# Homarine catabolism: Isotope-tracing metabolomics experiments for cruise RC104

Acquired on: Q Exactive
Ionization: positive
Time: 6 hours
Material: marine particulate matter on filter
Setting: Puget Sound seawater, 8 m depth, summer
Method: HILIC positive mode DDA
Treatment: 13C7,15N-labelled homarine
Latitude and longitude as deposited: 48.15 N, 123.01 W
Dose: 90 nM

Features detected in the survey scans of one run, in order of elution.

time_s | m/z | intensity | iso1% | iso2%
465 | 161.999 | 9.2e3 | - | -
467 | 78.956 | 3.6e4 | - | -
467 | 211.108 | 2.6e4 | - | -
467 | 193.155 | 1.8e4 | - | -
467 | 89.072 | 1.5e4 | - | -
467 | 164.981 | 1.4e4 | - | -
467 | 213.095 | 1.2e4 | - | -
467 | 77.039 | 7.6e3 | - | -
468 | 118.155 | 4.9e4 | - | -
468 | 301.139 | 1.0e4 | - | -
470 | 118.072 | 5.5e4 | - | -
470 | 174.113 | 3.8e4 | - | -
470 | 118.117 | 2.1e4 | - | -
470 | 118.057 | 1.7e4 | - | -
470 | 478.280 | 1.5e4 | - | -
471 | 60.058 | 2.9e4 | - | -
471 | 118.116 | 2.4e4 | - | -
471 | 216.096 | 1.7e4 | - | -
471 | 342.191 | 1.6e4 | - | -
471 | 274.057 | 1.5e4 | - | -
471 | 73.077 | 1.5e4 | - | -
471 | 257.149 | 1.3e4 | - | -
472 | 235.165 | 5.0e4 | - | -
472 | 121.094 | 3.6e4 | - | -
472 | 201.207 | 1.6e4 | - | -
474 | 122.547 | 4.0e4 | - | -
474 | 178.123 | 1.8e4 | - | -
475 | 140.068 | 3.7e4 | - | -
475 | 356.191 | 2.0e4 | - | -
476 | 117.967 | 6.5e4 | - | -
476 | 117.995 | 3.8e4 | - | -
476 | 118.113 | 3.2e4 | - | -
476 | 189.207 | 2.7e4 | - | -
476 | 95.050 | 2.1e4 | - | -
476 | 149.014 | 1.8e4 | - | -
476 | 355.368 | 1.7e4 | - | -
476 | 82.053 | 1.4e4 | - | -
476 | 187.144 | 1.2e4 | - | -
477 | 102.055 | 2.6e4 | - | -
477 | 215.089 | 2.0e4 | - | -
477 | 118.177 | 1.9e4 | - | -
477 | 212.033 | 1.8e4 | - | -
477 | 279.159 | 1.7e4 | - | -
478 | 124.041 | 6.5e4 | - | -
478 | 84.058 | 3.1e4 | - | -
478 | 178.130 | 2.9e4 | - | -
478 | 117.968 | 2.6e4 | - | -
478 | 172.097 | 1.6e4 | - | -
480 | 61.040 | 6.3e4 | - | -
480 | 118.104 | 3.0e4 | - | -
480 | 86.084 | 2.9e4 | - | -
480 | 234.185 | 2.2e4 | - | -
480 | 166.050 | 2.0e4 | - | -
480 | 282.120 | 1.7e4 | - | -
480 | 147.959 | 1.7e4 | - | -
481 | 165.070 | 3.9e4 | - | -
481 | 89.071 | 1.7e4 | - | -
481 | 86.080 | 1.4e4 | - | -
481 | 336.326 | 1.3e4 | - | -
482 | 166.107 | 1.6e4 | - | -
482 | 213.095 | 1.6e4 | - | -
482 | 200.081 | 1.2e4 | - | -
482 | 255.947 | 1.1e4 | - | -
482 | 244.264 | 1.1e4 | - | -
484 | 268.104 | 3.8e4 | - | -
484 | 256.129 | 3.4e4 | - | -
484 | 182.081 | 3.2e4 | - | -
484 | 95.050 | 2.1e4 | - | -
484 | 231.028 | 1.8e4 | - | -
484 | 180.109 | 1.5e4 | - | -
484 | 215.088 | 1.3e4 | - | -
485 | 436.342 | 1.3e4 | - | -
485 | 120.066 | 1.3e4 | - | -
485 | 106.972 | 1.1e4 | - | -
485 | 256.166 | 1.1e4 | - | -
487 | 84.058 | 3.0e4 | - | -
487 | 65.027 | 1.2e4 | - | -
487 | 154.086 | 1.2e4 | - | -
487 | 100.051 | 8.1e3 | - | -
488 | 96.045 | 2.2e4 | - | -
488 | 69.045 | 1.8e4 | - | -
488 | 174.014 | 1.5e4 | - | -
488 | 349.150 | 7.6e3 | - | -
488 | 199.169 | 6.8e3 | - | -
489 | 164.057 | 6.4e4 | - | -
489 | 194.046 | 2.2e4 | - | -
489 | 206.097 | 2.1e4 | - | -
489 | 229.994 | 1.6e4 | - | -
489 | 247.006 | 9.7e3 | - | -
489 | 236.073 | 8.2e3 | - | -
489 | 132.150 | 8.0e3 | - | -
489 | 84.045 | 7.0e3 | - | -
490 | 161.092 | 3.5e4 | - | -
490 | 314.146 | 3.5e4 | - | -
490 | 291.070 | 2.5e4 | - | -
490 | 176.128 | 2.0e4 | - | -
490 | 119.060 | 1.8e4 | - | -
490 | 299.160 | 1.8e4 | - | -
490 | 258.145 | 1.6e4 | - | -
490 | 117.066 | 1.0e4 | - | -
490 | 93.022 | 8.7e3 | - | -
492 | 269.088 | 5.3e4 | 17 | -
492 | 133.032 | 2.6e4 | - | -
492 | 231.134 | 1.4e4 | - | -
492 | 307.044 | 1.0e4 | - | -
492 | 249.016 | 7.5e3 | - | -
492 | 89.060 | 7.1e3 | - | -
493 | 147.984 | 1.1e4 | - | -
493 | 148.043 | 1.0e4 | - | -
493 | 245.972 | 8.0e3 | - | -
495 | 189.160 | 1.8e4 | - | -
495 | 195.996 | 1.7e4 | - | -
495 | 94.547 | 1.2e4 | - | -
495 | 184.920 | 7.6e3 | - | -
495 | 132.077 | 7.4e3 | - | -
495 | 172.153 | 7.1e3 | - | -
496 | 166.975 | 7.7e3 | - | -
498 | 233.038 | 1.7e4 | - | -
498 | 478.280 | 8.5e3 | - | -
498 | 188.092 | 8.1e3 | - | -
498 | 104.053 | 7.7e3 | - | -
498 | 151.096 | 7.4e3 | - | -
498 | 234.072 | 6.6e3 | - | -
499 | 141.031 | 5.2e4 | - | -
499 | 191.139 | 9.0e3 | - | -
499 | 188.026 | 6.6e3 | - | -
500 | 186.089 | 1.2e4 | - | -
500 | 113.071 | 7.1e3 | - | -
502 | 93.058 | 1.1e4 | - | -
502 | 187.945 | 9.8e3 | - | -
502 | 272.143 | 7.7e3 | - | -
502 | 152.071 | 7.5e3 | - | -
503 | 138.475 | 1.8e4 | - | -
503 | 138.084 | 1.4e4 | - | -
503 | 133.076 | 1.3e4 | - | -
503 | 140.997 | 9.0e3 | - | -
503 | 159.030 | 7.0e3 | - | -
504 | 112.062 | 1.3e4 | - | -
504 | 215.089 | 1.2e4 | - | -
504 | 145.072 | 9.5e3 | - | -
505 | 348.142 | 1.1e4 | - | -
505 | 92.050 | 6.6e3 | - | -
507 | 139.052 | 4.5e4 | - | -
507 | 160.108 | 3.5e4 | - | -
507 | 137.637 | 2.1e4 | - | -
507 | 196.108 | 2.0e4 | - | -
507 | 356.191 | 1.8e4 | - | -
507 | 110.060 | 1.3e4 | - | -
507 | 226.180 | 9.9e3 | - | -
507 | 160.901 | 9.7e3 | - | -
507 | 584.438 | 8.3e3 | - | -
508 | 203.956 | 3.1e4 | - | -
508 | 292.908 | 1.3e4 | - | -
508 | 138.025 | 1.2e4 | - | -
508 | 109.076 | 9.3e3 | - | -
508 | 160.133 | 8.7e3 | - | -
508 | 123.941 | 8.1e3 | - | -
508 | 199.169 | 6.7e3 | - | -
510 | 176.128 | 6.3e4 | - | -
510 | 205.097 | 5.0e4 | 11 | -
510 | 188.071 | 3.9e4 | - | -
510 | 123.055 | 1.7e4 | - | -
510 | 158.986 | 1.7e4 | - | -
510 | 131.082 | 1.3e4 | - | -
510 | 173.129 | 1.2e4 | - | -
510 | 118.123 | 1.0e4 | - | -
510 | 157.170 | 8.2e3 | - | -
510 | 220.170 | 7.2e3 | - | -
511 | 207.059 | 2.3e4 | - | -
511 | 197.129 | 8.3e3 | - | -
511 | 182.118 | 7.3e3 | - | -
511 | 96.064 | 6.8e3 | - | -
511 | 148.035 | 6.7e3 | - | -
512 | 226.937 | 1.7e4 | - | -
512 | 181.048 | 1.2e4 | - | -
512 | 234.918 | 1.0e4 | - | -
512 | 290.034 | 9.1e3 | - | -
512 | 142.123 | 8.1e3 | - | -
514 | 174.113 | 4.2e4 | - | -
514 | 185.092 | 3.2e4 | - | -
514 | 196.083 | 1.6e4 | - | -
514 | 231.929 | 1.4e4 | - | -
514 | 315.301 | 1.1e4 | - | -
514 | 340.029 | 8.7e3 | - | -
514 | 73.040 | 6.6e3 | - | -
515 | 248.941 | 1.1e4 | - | -
515 | 178.903 | 9.5e3 | - | -
515 | 135.102 | 8.9e3 | - | -
515 | 236.074 | 8.9e3 | - | -
516 | 159.092 | 2.8e4 | - | -
516 | 266.075 | 1.7e4 | - | -
516 | 95.086 | 1.0e4 | - | -
516 | 150.027 | 9.7e3 | - | -
516 | 63.064 | 7.7e3 | - | -
518 | 96.958 | 2.1e4 | - | -
518 | 122.970 | 1.4e4 | - | -
518 | 143.525 | 1.4e4 | - | -
518 | 242.223 | 9.7e3 | - | -
518 | 271.997 | 8.7e3 | - | -
519 | 100.040 | 4.8e4 | - | -
519 | 162.929 | 3.9e4 | - | -
519 | 136.062 | 2.2e4 | - | -
519 | 142.641 | 1.6e4 | - | -
519 | 164.981 | 1.2e4 | - | -
519 | 134.113 | 1.1e4 | - | -
519 | 186.076 | 1.1e4 | - | -
519 | 352.259 | 1.0e4 | - | -
519 | 132.150 | 1.0e4 | - | -
519 | 247.907 | 8.6e3 | - | -
519 | 170.092 | 8.6e3 | - | -
519 | 165.139 | 7.6e3 | - | -
521 | 317.134 | 4.6e4 | - | -
521 | 153.054 | 4.4e4 | - | -
521 | 201.135 | 2.3e4 | - | -
521 | 275.091 | 2.1e4 | - | -
521 | 136.950 | 1.8e4 | - | -
521 | 165.064 | 1.7e4 | - | -
521 | 373.233 | 1.6e4 | - | -
521 | 239.964 | 1.4e4 | - | -
522 | 163.033 | 3.7e4 | 17 | -
522 | 161.999 | 1.9e4 | - | -
522 | 185.077 | 1.4e4 | - | -
522 | 267.155 | 1.2e4 | - | -
522 | 218.896 | 1.0e4 | - | -
522 | 222.097 | 9.8e3 | - | -
522 | 226.104 | 9.5e3 | - | -
522 | 179.010 | 9.4e3 | - | -
522 | 200.089 | 7.9e3 | - | -
522 | 182.081 | 7.8e3 | - | -
522 | 472.357 | 7.5e3 | - | -
522 | 163.075 | 6.8e3 | - | -
523 | 137.984 | 6.0e4 | - | -
523 | 204.087 | 2.2e4 | - | -
523 | 187.108 | 1.4e4 | - | -
523 | 199.006 | 1.1e4 | - | -
523 | 192.175 | 9.2e3 | - | -
523 | 129.074 | 9.1e3 | - | -
523 | 244.935 | 8.8e3 | - | -
523 | 197.129 | 8.7e3 | - | -
523 | 166.975 | 7.6e3 | - | -
524 | 221.084 | 5.4e4 | - | -
524 | 202.922 | 3.5e4 | - | -
524 | 195.974 | 2.8e4 | - | -
524 | 155.982 | 2.3e4 | - | -
524 | 145.986 | 1.7e4 | - | -
524 | 219.989 | 1.7e4 | - | -
524 | 179.104 | 1.6e4 | - | -
524 | 215.089 | 1.4e4 | - | -
524 | 268.893 | 1.3e4 | - | -
524 | 137.980 | 1.2e4 | - | -
524 | 130.134 | 1.2e4 | - | -
524 | 334.090 | 1.2e4 | - | -
524 | 304.937 | 1.1e4 | - | -
524 | 184.003 | 1.1e4 | - | -
524 | 164.117 | 1.0e4 | - | -
524 | 392.287 | 9.6e3 | - | -
524 | 199.041 | 9.5e3 | - | -
524 | 133.116 | 9.0e3 | - | -
524 | 89.060 | 7.4e3 | - | -
524 | 288.924 | 6.9e3 | - | -
525 | 162.095 | 5.1e4 | - | -
525 | 179.115 | 2.7e4 | - | -
525 | 471.354 | 2.3e4 | - | -
525 | 188.942 | 1.5e4 | - | -
525 | 168.025 | 1.5e4 | - | -
525 | 225.029 | 1.5e4 | - | -
525 | 82.066 | 1.2e4 | - | -
525 | 223.037 | 1.2e4 | - | -
525 | 228.232 | 1.1e4 | - | -
525 | 237.987 | 8.4e3 | - | -
525 | 170.129 | 6.9e3 | - | -
527 | 110.035 | 2.7e4 | - | -
527 | 170.118 | 1.7e4 | - | -
527 | 124.004 | 1.7e4 | - | -
527 | 107.071 | 1.4e4 | - | -
527 | 213.109 | 1.3e4 | - | -
527 | 232.963 | 1.3e4 | - | -
527 | 84.081 | 1.3e4 | - | -
527 | 242.911 | 7.7e3 | - | -
528 | 158.165 | 5.3e4 | - | -
528 | 196.021 | 2.1e4 | - | -
528 | 206.139 | 1.2e4 | - | -
528 | 172.153 | 1.0e4 | - | -
528 | 254.011 | 1.0e4 | - | -
528 | 171.959 | 9.5e3 | - | -
528 | 317.078 | 9.0e3 | - | -
528 | 215.065 | 7.5e3 | - | -
528 | 284.988 | 7.3e3 | - | -
530 | 153.041 | 4.9e4 | - | -
530 | 210.110 | 3.0e4 | - | -
530 | 167.068 | 2.4e4 | - | -
530 | 201.196 | 1.6e4 | - | -
530 | 220.920 | 1.5e4 | - | -
530 | 88.040 | 1.3e4 | - | -
530 | 186.185 | 1.1e4 | - | -
530 | 212.986 | 1.0e4 | - | -
530 | 255.045 | 9.6e3 | - | -
530 | 536.165 | 7.0e3 | - | -
531 | 102.092 | 6.7e4 | - | -
531 | 181.031 | 5.4e4 | - | -
531 | 176.092 | 3.5e4 | - | -
531 | 182.079 | 3.0e4 | - | -
531 | 265.138 | 3.0e4 | - | -
531 | 188.128 | 2.5e4 | - | -
531 | 318.112 | 2.2e4 | - | -
531 | 202.918 | 1.9e4 | - | -
531 | 236.160 | 1.8e4 | - | -
531 | 209.052 | 1.8e4 | - | -
531 | 169.072 | 1.6e4 | - | -
531 | 198.112 | 1.5e4 | - | -
531 | 224.071 | 1.3e4 | - | -
531 | 225.146 | 1.2e4 | - | -
531 | 223.987 | 9.9e3 | - | -
531 | 255.120 | 9.8e3 | - | -
531 | 260.912 | 9.1e3 | - | -
531 | 163.109 | 8.8e3 | - | -
531 | 160.181 | 6.6e3 | - | -
532 | 183.160 | 2.9e4 | - | -
532 | 183.063 | 2.1e4 | - | -
532 | 274.057 | 1.9e4 | - | -
532 | 123.007 | 1.8e4 | - | -
532 | 182.032 | 1.6e4 | - | -
532 | 183.028 | 1.6e4 | - | -
532 | 261.946 | 1.4e4 | - | -
532 | 215.088 | 1.2e4 | - | -
532 | 237.001 | 1.1e4 | - | -
532 | 325.088 | 1.0e4 | - | -
532 | 136.946 | 1.0e4 | - | -
532 | 231.983 | 1.0e4 | - | -
532 | 271.997 | 9.5e3 | - | -
532 | 269.010 | 8.9e3 | - | -
532 | 195.121 | 8.7e3 | - | -
532 | 258.156 | 7.1e3 | - | -
534 | 84.058 | 2.7e4 | - | -
534 | 240.157 | 2.2e4 | - | -
534 | 190.051 | 1.7e4 | - | -
534 | 221.023 | 1.7e4 | - | -
534 | 256.079 | 1.4e4 | - | -
534 | 104.107 | 1.2e4 | - | -
534 | 267.976 | 1.2e4 | - | -
534 | 199.181 | 1.1e4 | - | -
534 | 125.071 | 1.0e4 | - | -
534 | 222.134 | 6.9e3 | - | -
535 | 105.074 | 5.8e4 | - | -
535 | 156.991 | 4.1e4 | - | -
535 | 206.025 | 2.0e4 | - | -
535 | 139.073 | 1.9e4 | - | -
535 | 313.000 | 1.8e4 | - | -
535 | 244.264 | 1.0e4 | - | -
535 | 328.978 | 8.2e3 | - | -
535 | 304.248 | 7.6e3 | - | -
535 | 239.021 | 7.0e3 | - | -
536 | 179.085 | 3.0e4 | - | -
536 | 213.127 | 2.2e4 | - | -
536 | 127.087 | 1.4e4 | - | -
536 | 138.066 | 8.6e3 | - | -
536 | 272.143 | 7.2e3 | - | -
536 | 117.102 | 6.8e3 | - | -
538 | 83.056 | 1.3e4 | - | -
538 | 170.065 | 1.2e4 | - | -
538 | 248.860 | 1.1e4 | - | -
538 | 173.128 | 9.5e3 | - | -
538 | 250.857 | 8.3e3 | - | -
538 | 315.155 | 7.8e3 | - | -
538 | 137.107 | 6.6e3 | - | -
539 | 224.948 | 1.8e4 | - | -
539 | 83.066 | 1.3e4 | - | -
539 | 171.076 | 1.3e4 | - | -
539 | 173.092 | 1.2e4 | - | -
539 | 249.894 | 7.3e3 | - | -
539 | 315.300 | 6.7e3 | - | -
539 | 284.988 | 6.7e3 | - | -
540 | 126.895 | 6.4e4 | - | -
540 | 130.050 | 5.1e4 | - | -
540 | 122.031 | 4.0e4 | - | -
540 | 147.973 | 3.5e4 | - | -
540 | 149.971 | 3.1e4 | - | -
540 | 165.924 | 2.3e4 | - | -
540 | 157.029 | 2.3e4 | - | -
540 | 436.269 | 1.2e4 | - | -
540 | 142.869 | 1.2e4 | - | -
540 | 240.926 | 1.1e4 | - | -
540 | 287.828 | 1.1e4 | - | -
540 | 185.920 | 1.0e4 | - | -
540 | 199.899 | 1.0e4 | - | -
540 | 213.123 | 9.8e3 | - | -
540 | 242.924 | 8.3e3 | - | -
540 | 258.924 | 8.0e3 | - | -
542 | 226.946 | 2.1e4 | - | -
542 | 167.922 | 1.8e4 | - | -
542 | 140.871 | 1.2e4 | - | -
542 | 288.290 | 8.9e3 | - | -
542 | 355.368 | 8.2e3 | - | -
542 | 140.015 | 7.2e3 | - | -
543 | 124.897 | 6.5e4 | - | -
543 | 129.102 | 3.1e4 | - | -
543 | 172.153 | 9.1e3 | - | -
545 | 309.872 | 1.2e4 | - | -
545 | 213.095 | 1.2e4 | - | -
546 | 492.324 | 1.1e4 | - | -
